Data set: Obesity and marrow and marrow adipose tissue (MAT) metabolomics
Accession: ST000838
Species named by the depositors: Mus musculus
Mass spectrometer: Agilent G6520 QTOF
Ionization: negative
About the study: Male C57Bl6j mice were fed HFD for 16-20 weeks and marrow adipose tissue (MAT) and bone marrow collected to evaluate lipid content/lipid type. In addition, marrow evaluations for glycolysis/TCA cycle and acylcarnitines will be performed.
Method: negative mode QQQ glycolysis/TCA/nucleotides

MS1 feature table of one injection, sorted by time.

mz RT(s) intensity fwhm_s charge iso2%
269.249 581 4.9e2 25 - -
116.070 581 4.3e2 5 - -
177.039 582 3.3e2 9 - -
285.105 583 3.6e2 12 - -
486.255 584 4.5e2 5 - -
501.264 584 3.9e2 13 - -
341.034 585 6.0e2 16 - -
112.050 585 4.8e2 7 - -
304.065 585 4.4e2 13 - -
390.125 585 3.4e2 10 - -
415.180 586 3.9e2 33 - -
261.058 587 7.8e2 52 - -
503.273 587 5.3e2 23 - -
515.281 587 4.4e2 20 - -
329.092 588 5.9e2 19 - -
176.045 589 7.1e2 31 - -
290.907 590 3.6e2 22 - -
119.034 591 7.4e2 31 - -
326.024 592 5.4e2 16 - -
250.981 592 5.4e2 13 - -
330.920 593 4.6e2 8 - -
208.071 594 4.9e2 8 - -
341.035 595 6.7e2 28 - -
171.139 595 5.3e2 29 - -
311.906 595 4.9e2 29 - -
515.278 595 4.4e2 15 - -
198.955 595 3.8e2 20 - -
157.123 595 3.8e2 8 - -
276.051 596 7.9e2 35 - -
227.202 596 7.5e2 36 - -
326.020 596 6.0e2 11 - -
502.254 596 4.3e2 18 - -
421.229 597 3.4e2 13 - -
390.127 598 3.7e2 9 - -
270.899 599 5.8e2 8 - -
489.278 600 6.0e2 22 - -
331.101 600 5.6e2 33 - -
317.093 600 5.0e2 28 - -
304.064 601 7.5e2 61 - -
94.925 601 6.8e2 107 - -
257.932 601 5.0e2 31 - -
198.959 601 4.7e2 5 - -
311.169 601 4.0e2 6 - -
527.276 601 3.6e2 11 - -
285.101 601 3.4e2 5 - -
268.802 602 6.8e2 54 - -
330.921 602 5.1e2 15 - -
168.990 604 3.9e2 6 - -
209.933 605 5.1e2 12 - -
269.249 605 4.8e2 37 - -
250.978 605 4.2e2 6 - -
248.047 607 8.5e2 14 - -
326.022 607 7.6e2 80 - -
389.122 607 6.1e2 10 - -
174.838 607 4.9e2 14 - -
272.887 607 4.1e2 8 - -
152.884 608 8.2e2 48 - -
444.241 608 4.3e2 23 - -
110.999 608 2.9e2 6 - -
347.090 609 6.1e2 17 - -
198.954 609 5.2e2 24 - -
502.260 610 4.4e2 17 - -
141.018 611 6.2e2 43 - -
250.982 611 5.2e2 20 - -
316.064 612 6.9e2 38 - -
314.907 612 4.4e2 6 - -
290.910 612 3.8e2 11 - -
285.102 612 3.3e2 6 - -
621.322 614 7.7e2 9 - -
227.204 614 6.1e2 13 - -
380.975 614 6.1e2 12 - -
241.217 614 5.7e2 35 - -
282.253 614 5.0e2 32 - -
164.835 616 6.8e2 6 - -
59.014 616 5.0e2 53 - -
209.937 617 6.0e2 30 - -
268.804 617 6.0e2 11 - -
290.906 617 4.8e2 6 - -
257.930 617 4.7e2 10 - -
488.276 618 5.4e2 19 - -
486.249 618 5.1e2 8 - -
365.892 618 3.5e2 5 - -
461.271 619 7.4e2 62 - -
388.135 619 6.3e2 58 - -
347.087 619 5.3e2 7 - -
472.252 619 4.6e2 39 - -
270.899 620 5.0e2 12 - -
367.066 620 4.2e2 20 - -
119.035 621 5.6e2 19 - -
515.291 622 3.7e2 11 - -
316.064 623 7.9e2 94 - -
276.049 623 6.7e2 12 - -
241.222 624 5.5e2 10 - -
415.182 624 3.7e2 7 - -
348.876 626 5.2e2 30 - -
250.980 626 5.1e2 16 - -
311.912 626 4.7e2 22 - -
259.925 626 3.7e2 7 - -
402.997 628 6.2e2 88 - -
517.279 628 6.0e2 12 - -
472.244 628 5.8e2 12 - -
253.015 629 4.8e2 18 - -
463.264 629 4.0e2 13 - -
527.277 629 3.8e2 17 - -
250.038 631 5.2e2 10 - -
501.268 631 5.1e2 8 - -
389.128 631 3.7e2 5 - -
503.279 633 5.4e2 12 - -
502.252 633 4.8e2 19 - -
470.261 634 7.8e2 52 - -
329.094 634 7.0e2 48 - -
531.289 634 3.9e2 6 - -
430.980 635 6.3e2 4 - -
980.023 635 4.2e2 8 - -
431.181 635 3.4e2 11 - -
325.183 636 6.0e2 10 - -
372.140 636 5.4e2 28 - -
141.017 637 6.6e2 57 - -
488.279 637 5.4e2 27 - -
253.019 637 5.4e2 12 - -
500.255 637 3.2e2 11 - -
370.870 638 5.4e2 68 - -
311.907 638 4.7e2 23 - -
171.139 638 4.7e2 27 - -
294.893 638 3.5e2 12 - -
290.909 639 5.2e2 14 - -
155.866 639 3.9e2 9 - -
338.898 639 3.0e2 9 - -
513.289 640 4.4e2 9 - -
272.888 640 4.3e2 10 - -
157.122 640 3.8e2 6 - -
489.279 641 6.7e2 24 - -
250.984 641 5.3e2 12 - -
266.804 641 4.5e2 19 - -
119.031 641 4.3e2 7 - -
172.842 641 4.0e2 15 - -
168.990 642 6.7e2 83 - -
176.047 642 6.0e2 20 - -
347.091 643 6.8e2 27 - -
130.087 643 5.3e2 22 - -
517.280 643 4.4e2 8 - -
329.097 644 6.6e2 9 - -
389.122 644 5.9e2 38 - -
445.231 645 4.3e2 8 - -
261.061 646 7.4e2 8 - -
403.003 646 4.8e2 12 - -
119.036 646 4.4e2 17 - -
250.981 647 5.5e2 20 - -
529.289 648 6.8e2 47 - -
472.246 648 5.9e2 24 - -
366.887 650 6.0e2 16 - -
396.866 650 5.8e2 80 - -
517.270 650 3.9e2 17 - -
388.137 651 5.0e2 7 - -
198.954 651 4.3e2 17 - -
490.286 651 3.5e2 6 - -
282.256 652 6.3e2 11 - -
198.957 652 4.7e2 32 - -
367.067 652 4.1e2 17 - -
621.326 653 7.1e2 20 - -
290.904 654 4.7e2 11 - -
112.052 654 4.4e2 7 - -
201.802 655 4.3e2 9 - -
276.052 656 6.9e2 45 - -
331.100 656 5.1e2 10 - -
311.908 657 3.5e2 12 - -
489.276 658 8.1e2 22 - -
293.894 658 5.0e2 12 - -
119.032 658 4.6e2 7 - -
380.976 658 4.1e2 14 - -
130.993 658 3.4e2 7 - -
250.985 659 5.7e2 7 - -
348.872 659 5.4e2 11 - -
325.189 661 6.7e2 5 - -
529.290 661 6.3e2 10 - -
488.281 661 6.1e2 17 - -
119.035 662 8.4e2 11 - -
257.929 662 7.1e2 12 - -
372.137 662 6.5e2 47 - -
304.063 662 6.4e2 15 - -
503.273 662 6.0e2 7 - -
388.133 663 6.1e2 10 - -
174.956 663 5.9e2 43 - -
515.284 665 5.2e2 7 - -
367.070 666 5.5e2 9 - -
502.256 666 4.9e2 11 - -
268.800 666 4.3e2 10 - -
513.295 668 5.2e2 20 - -
311.903 668 4.7e2 11 - -
288.069 669 6.9e2 88 - -
250.035 669 5.0e2 14 - -
471.251 669 4.0e2 13 - -
116.072 670 8.5e2 11 - -
346.092 670 2.9e2 9 - -
150.888 671 6.6e2 16 - -
194.909 671 4.7e2 10 - -
270.902 672 8.4e2 22 - -
543.287 672 3.6e2 5 - -
291.097 672 2.9e2 8 - -
261.057 673 7.3e2 57 - -
